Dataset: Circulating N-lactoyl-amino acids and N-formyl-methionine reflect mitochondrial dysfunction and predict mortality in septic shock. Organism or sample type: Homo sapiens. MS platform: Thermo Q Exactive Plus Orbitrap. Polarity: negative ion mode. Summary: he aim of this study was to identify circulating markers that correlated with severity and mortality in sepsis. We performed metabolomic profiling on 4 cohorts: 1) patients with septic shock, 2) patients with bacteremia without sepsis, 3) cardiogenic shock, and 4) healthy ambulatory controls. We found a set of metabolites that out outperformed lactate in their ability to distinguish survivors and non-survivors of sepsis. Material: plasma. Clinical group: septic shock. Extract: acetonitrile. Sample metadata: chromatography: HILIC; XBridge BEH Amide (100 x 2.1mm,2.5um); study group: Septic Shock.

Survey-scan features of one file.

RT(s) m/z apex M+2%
97 153.092 5.1e4 -
98 182.046 9.4e5 -
98 408.112 6.1e5 -
98 209.118 5.8e5 -
98 761.582 5.1e5 10
98 134.895 4.6e5 -
98 593.370 2.9e5 -
98 379.213 1.8e5 -
98 136.892 1.7e5 -
98 439.374 1.3e5 -
98 132.868 9.9e4 -
98 134.865 8.4e4 -
98 406.224 4.9e4 -
99 263.129 2.9e5 -
99 211.059 2.2e5 -
99 85.030 1.7e5 -
99 222.114 1.5e5 -
99 125.036 1.0e5 -
99 428.229 7.1e4 -
99 138.056 6.7e4 -
100 141.092 9.7e5 -
100 361.056 3.9e5 -
100 565.363 7.9e4 -
100 177.040 7.0e4 -
100 439.234 6.6e4 -
100 200.093 5.1e4 -
100 178.051 4.7e4 -
101 580.363 6.3e5 -
101 582.378 4.7e5 -
101 213.086 3.9e5 -
101 299.639 1.9e5 -
101 602.347 1.8e5 -
101 329.650 1.8e5 -
101 600.285 1.7e5 -
101 819.552 1.2e5 -
101 563.347 1.1e5 -
101 442.209 1.1e5 -
101 128.072 4.2e4 -
101 152.035 3.4e4 -
102 449.255 7.2e5 -
102 578.347 6.8e5 -
102 516.156 5.8e5 -
102 524.278 3.9e5 -
102 537.331 3.3e5 -
102 135.056 2.5e5 -
102 370.135 2.0e5 -
102 512.250 1.5e5 -
102 510.253 1.1e5 -
102 561.331 9.4e4 -
102 241.974 6.7e4 -
102 556.326 6.6e4 -
102 147.947 6.1e4 -
102 576.231 6.0e4 -
102 110.976 4.5e4 -
104 480.310 2.9e5 -
104 500.278 2.8e5 -
104 557.321 1.6e5 -
105 478.294 2.4e5 -
105 256.629 1.9e5 -
105 513.272 1.4e5 -
105 161.914 1.0e5 -
105 129.008 8.4e4 -
105 210.023 6.5e4 -
105 138.020 3.4e4 -
105 552.331 3.2e4 -
106 476.278 3.2e5 -
106 243.899 2.3e5 -
106 821.567 1.3e5 -
106 440.193 1.3e5 -
106 245.895 9.7e4 -
106 162.940 9.2e4 -
106 191.056 8.6e4 -
106 847.582 6.5e4 -
106 125.900 4.7e4 -
107 85.005 6.2e5 -
107 394.056 1.7e5 -
107 452.278 1.2e5 -
107 399.034 1.1e5 -
107 129.104 1.1e5 -
107 214.033 7.2e4 -
107 92.026 6.8e4 -
107 260.107 4.4e4 -
107 102.038 3.9e4 -
107 143.991 3.8e4 -
107 764.556 3.8e4 -
107 398.124 3.3e4 -
107 849.596 3.2e4 -
107 843.660 2.9e4 -
108 263.023 9.8e5 4
108 288.610 6.0e4 -
108 129.031 5.6e4 -
108 561.380 4.4e4 -
108 347.171 3.7e4 -
108 179.057 3.6e4 -
110 498.290 5.9e5 -
110 164.035 1.7e5 -
110 885.550 1.5e5 -
110 223.065 1.5e5 -
110 593.369 1.1e5 -
110 228.034 8.7e4 -
